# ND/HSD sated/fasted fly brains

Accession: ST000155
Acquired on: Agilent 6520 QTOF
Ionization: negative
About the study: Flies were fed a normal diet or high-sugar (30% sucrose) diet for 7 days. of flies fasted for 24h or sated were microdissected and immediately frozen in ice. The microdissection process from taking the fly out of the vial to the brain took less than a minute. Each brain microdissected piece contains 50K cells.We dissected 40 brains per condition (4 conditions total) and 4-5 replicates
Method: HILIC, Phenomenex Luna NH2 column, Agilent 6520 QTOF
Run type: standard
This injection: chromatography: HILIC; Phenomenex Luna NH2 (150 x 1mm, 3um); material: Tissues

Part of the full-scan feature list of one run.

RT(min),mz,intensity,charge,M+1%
34.35,311.910,6.0e2,-,-
34.37,997.022,1.2e3,-,-
34.37,458.829,8.9e2,-,-
34.37,517.855,6.6e2,-,-
34.37,519.853,5.8e2,-,-
34.38,500.840,7.4e2,-,-
34.38,272.881,6.5e2,-,-
34.38,441.871,5.4e2,-,-
34.40,141.016,9.4e2,-,-
34.40,415.874,7.6e2,-,-
34.40,314.899,7.5e2,-,-
34.40,176.930,5.8e2,-,-
34.40,116.998,5.7e2,-,-
34.42,150.935,1.2e3,-,-
34.42,177.041,1.1e3,-,-
34.42,434.969,7.4e2,-,-
34.42,386.817,5.2e2,-,-
34.43,313.904,5.3e2,-,-
34.45,260.919,6.6e2,-,-
34.48,374.852,6.5e2,-,-
34.53,517.852,6.6e2,-,-
34.55,186.975,9.8e2,-,-
34.55,458.832,6.2e2,-,-
34.57,1015.984,8.2e2,-,-
34.57,254.903,5.8e2,-,-
34.58,417.075,7.3e2,-,-
34.60,477.839,5.6e2,-,-
34.62,171.139,1.3e3,-,-
34.62,536.807,7.3e2,-,-
34.62,134.973,7.0e2,-,-
34.62,176.927,6.9e2,-,-
34.62,275.106,5.5e2,-,-
34.63,293.890,9.1e2,-,-
34.63,552.812,6.6e2,-,-
34.63,256.238,6.0e2,-,-
34.63,312.977,6.0e2,-,-
34.65,168.961,6.0e2,-,-
34.67,247.047,1.2e3,-,-
34.67,435.083,1.1e3,-,-
34.67,152.930,7.1e2,-,-
34.67,137.936,6.6e2,-,-
34.68,253.019,8.5e2,-,-
34.68,294.889,8.5e2,-,-
34.68,259.920,8.4e2,-,-
34.68,1031.981,7.4e2,-,-
34.68,330.920,6.8e2,-,-
34.68,205.159,6.7e2,-,-
34.68,254.907,6.5e2,-,-
34.68,638.780,5.1e2,-,-
34.70,354.854,9.6e2,-,-
34.70,173.076,6.1e2,-,-
34.72,233.044,1.2e3,-,-
34.72,129.092,7.3e2,-,-
34.72,430.835,6.4e2,-,-
34.72,577.818,6.0e2,-,-
34.72,174.056,5.8e2,-,-
34.73,552.820,7.8e2,-,-
34.73,209.066,7.5e2,-,-
34.73,212.914,7.5e2,-,-
34.73,413.823,6.4e2,-,-
34.73,399.861,5.9e2,-,-
34.75,235.181,1.1e3,-,-
34.75,458.826,7.8e2,-,-
34.75,260.918,6.9e2,-,-
34.75,1042.048,5.7e2,-,-
34.77,457.830,9.2e2,-,-
34.77,358.879,6.9e2,-,-
34.78,287.910,8.8e2,-,-
34.78,807.989,5.5e2,-,-
34.80,141.016,8.3e2,-,-
34.80,439.880,5.5e2,-,-
34.82,214.913,9.2e2,-,-
34.85,259.917,7.3e2,-,-
34.85,439.874,6.3e2,-,-
34.87,364.888,7.6e2,-,-
34.88,435.081,1.3e3,-,-
34.88,138.938,8.4e2,-,-
34.88,330.916,7.1e2,-,-
34.88,272.880,6.2e2,-,-
34.88,519.848,6.1e2,-,-
34.88,579.813,5.3e2,-,-
34.90,435.088,9.8e2,-,-
34.90,314.902,6.8e2,-,-
34.93,455.835,6.6e2,-,-
34.93,536.807,6.5e2,-,-
34.95,370.870,8.6e2,-,-
34.95,94.981,7.6e2,-,-
34.95,1031.970,6.9e2,-,-
34.95,330.984,5.6e2,-,-
34.97,209.070,8.4e2,-,-
34.98,285.046,1.2e3,-,-
34.98,212.075,1.0e3,-,-
34.98,457.836,7.4e2,-,-
34.98,212.919,5.6e2,-,-
35.02,195.033,5.5e2,-,-
35.03,311.905,7.0e2,-,-
35.05,458.829,7.2e2,-,-
35.07,171.138,1.2e3,-,-
35.07,176.929,8.1e2,-,-
35.07,135.970,7.8e2,-,-
35.07,457.833,7.4e2,-,-
35.07,448.992,5.2e2,-,-
35.08,318.887,1.1e3,-,-
35.08,1015.992,7.0e2,-,-
35.08,314.898,6.8e2,-,-
35.08,168.963,5.6e2,-,-
35.10,312.906,1.3e3,1,30
35.10,440.871,1.3e3,-,-
35.10,417.072,6.4e2,-,-
35.10,294.885,6.1e2,-,-
35.10,434.969,5.4e2,-,-
35.12,233.041,9.3e2,-,-
35.12,415.876,5.1e2,-,-
35.13,442.870,5.3e2,-,-
35.15,173.075,5.9e2,-,-
35.15,312.984,5.5e2,-,-
35.17,150.936,1.2e3,-,-
35.17,727.992,6.3e2,-,-
35.20,120.038,1.0e3,-,-
35.20,115.077,9.7e2,-,-
35.20,458.832,6.6e2,-,-
35.20,706.999,5.9e2,-,-
35.22,253.021,9.4e2,-,-
35.22,430.834,5.5e2,-,-
35.23,194.901,6.8e2,-,-
35.23,291.102,5.1e2,-,-
35.25,293.892,7.3e2,-,-
35.27,356.844,6.1e2,-,-
35.28,358.879,8.5e2,-,-
35.28,293.889,8.3e2,-,-
35.28,259.921,8.0e2,-,-
35.30,121.030,9.7e2,-,-
35.30,152.932,9.3e2,-,-
35.30,356.850,5.1e2,-,-
35.32,287.912,9.0e2,-,-
35.32,578.813,9.0e2,-,-
35.32,137.938,5.8e2,-,-
35.32,260.921,5.8e2,-,-
35.32,1042.035,5.2e2,-,-
35.33,212.072,1.0e3,-,-
35.33,413.876,7.0e2,-,-
35.33,354.854,6.1e2,-,-
35.33,293.176,5.1e2,-,-
35.35,457.828,7.3e2,-,-
35.35,1031.975,6.2e2,-,-
35.37,434.970,6.6e2,-,-
35.37,399.865,5.3e2,-,-
35.38,807.990,5.4e2,-,-
35.40,141.017,6.0e2,-,-
35.43,535.812,8.8e2,-,-
35.43,212.912,6.3e2,-,-
35.43,212.077,5.4e2,-,-
35.45,98.952,7.5e2,-,-
35.45,500.838,6.8e2,-,-
35.47,457.833,7.3e2,-,-
35.48,233.045,1.1e3,-,-
35.50,263.040,5.3e2,-,-
35.52,287.911,6.8e2,-,-
35.52,594.772,5.3e2,-,-
35.52,205.157,5.2e2,-,-
35.55,247.052,7.9e2,-,-
35.57,518.853,8.6e2,-,-
35.57,212.915,6.4e2,-,-
35.58,205.162,5.1e2,-,-
35.60,356.995,7.5e2,-,-
35.60,458.834,6.6e2,-,-
35.65,691.976,1.1e3,-,-
35.65,1042.043,6.4e2,-,-
35.65,706.993,5.9e2,-,-
35.65,214.912,5.8e2,-,-
35.67,129.092,5.9e2,-,-
35.68,293.893,7.4e2,-,-
35.68,260.920,5.8e2,-,-
35.70,261.059,6.3e2,-,-
35.70,330.918,6.0e2,-,-
35.70,430.835,5.1e2,-,-
35.72,318.889,7.1e2,-,-
35.72,152.931,7.0e2,-,-
35.73,364.893,6.7e2,-,-
35.73,855.974,5.7e2,-,-
35.75,115.075,8.9e2,-,-
35.75,274.880,8.6e2,-,-
35.77,214.916,8.7e2,-,-
35.77,196.904,5.4e2,-,-
35.78,119.976,6.5e2,-,-
35.80,356.993,8.0e2,-,-
35.80,358.874,7.2e2,-,-
35.80,254.904,7.1e2,-,-
35.82,578.815,7.9e2,-,-
35.82,209.067,7.9e2,-,-
35.82,174.059,5.4e2,-,-
35.83,233.045,1.1e3,-,-
35.83,212.075,5.9e2,-,-
35.85,261.055,5.6e2,-,-
35.87,259.921,7.8e2,-,-
35.87,380.902,6.1e2,-,-
35.87,137.936,5.2e2,-,-
35.88,235.181,1.0e3,-,-
35.88,138.938,7.8e2,-,-
35.90,318.888,7.9e2,-,-
35.90,150.935,7.7e2,-,-
35.90,227.201,7.3e2,-,-
35.90,727.994,6.3e2,-,-
35.92,176.929,7.6e2,-,-
35.92,354.855,5.9e2,-,-
35.92,205.161,5.2e2,-,-
35.93,253.018,8.6e2,-,-
35.93,386.817,5.9e2,-,-
35.95,388.815,5.1e2,-,-
35.97,364.889,7.9e2,-,-
35.97,578.810,7.2e2,-,-
35.97,706.997,5.4e2,-,-
36.02,287.914,6.5e2,-,-
36.02,1031.979,5.6e2,-,-
36.03,233.047,1.3e3,-,-
36.03,518.844,7.5e2,-,-
36.08,330.915,5.8e2,-,-
36.10,274.882,8.7e2,-,-
36.10,198.955,5.9e2,-,-
36.10,94.980,5.5e2,-,-
36.12,212.074,7.2e2,-,-
36.12,209.070,6.4e2,-,-
36.12,578.816,6.3e2,-,-
36.12,212.910,5.8e2,-,-
36.13,141.016,8.9e2,-,-
36.13,253.020,7.3e2,-,-
36.15,727.997,5.4e2,-,-
36.17,275.108,5.7e2,-,-
36.18,412.823,1.1e3,-,-
36.18,983.989,7.1e2,-,-
36.20,214.910,7.7e2,-,-
36.20,440.877,6.6e2,-,-
36.20,261.058,6.3e2,-,-
36.20,1031.986,6.1e2,-,-
36.20,706.993,5.6e2,-,-
36.22,398.862,1.2e3,-,-
36.22,518.850,8.6e2,-,-
36.22,233.042,8.6e2,-,-
36.22,260.918,5.7e2,-,-
36.23,247.046,1.2e3,-,-
36.23,254.906,7.6e2,-,-
36.23,212.914,5.7e2,-,-
36.23,259.917,5.5e2,-,-
36.27,330.909,6.9e2,-,-
36.28,293.893,7.4e2,-,-
36.28,235.181,7.0e2,-,-
36.30,356.995,1.0e3,-,-
36.30,417.074,7.1e2,-,-
36.30,209.934,6.6e2,-,-
36.32,312.908,1.1e3,-,-
36.32,177.041,1.0e3,-,-
36.32,171.137,9.9e2,-,-
36.32,263.041,6.0e2,-,-
36.32,968.996,5.2e2,-,-
36.33,233.045,9.3e2,-,-
36.33,354.853,5.9e2,-,-
36.35,435.084,8.3e2,-,-
36.35,152.933,8.3e2,-,-
36.35,358.881,7.6e2,-,-
36.40,285.044,1.1e3,-,-
36.42,227.200,6.3e2,-,-
36.43,312.903,9.6e2,-,-
36.43,294.888,8.0e2,-,-
36.43,380.901,6.0e2,-,-
36.45,434.972,5.3e2,-,-
36.47,209.067,7.5e2,-,-
36.47,176.982,6.0e2,-,-
36.47,1031.973,6.0e2,-,-
36.47,152.930,5.4e2,-,-
36.48,135.970,5.5e2,-,-
36.48,263.039,5.4e2,-,-
36.50,177.038,7.7e2,-,-
36.50,358.876,6.4e2,-,-
36.53,364.891,5.9e2,-,-
36.55,94.981,5.3e2,-,-
36.62,358.881,7.2e2,-,-
36.62,259.919,6.8e2,-,-
36.62,257.926,6.8e2,-,-
36.67,235.179,8.0e2,-,-
36.68,727.992,5.2e2,-,-
36.70,330.913,6.3e2,-,-
36.72,138.938,7.5e2,-,-
36.72,380.905,6.9e2,-,-
36.72,176.927,5.3e2,-,-
36.78,152.930,5.2e2,-,-
36.80,141.017,7.9e2,-,-
36.82,196.908,5.5e2,-,-
36.85,285.045,1.1e3,-,-
36.88,254.904,6.7e2,-,-
36.93,199.168,6.9e2,-,-
36.93,176.980,5.6e2,-,-
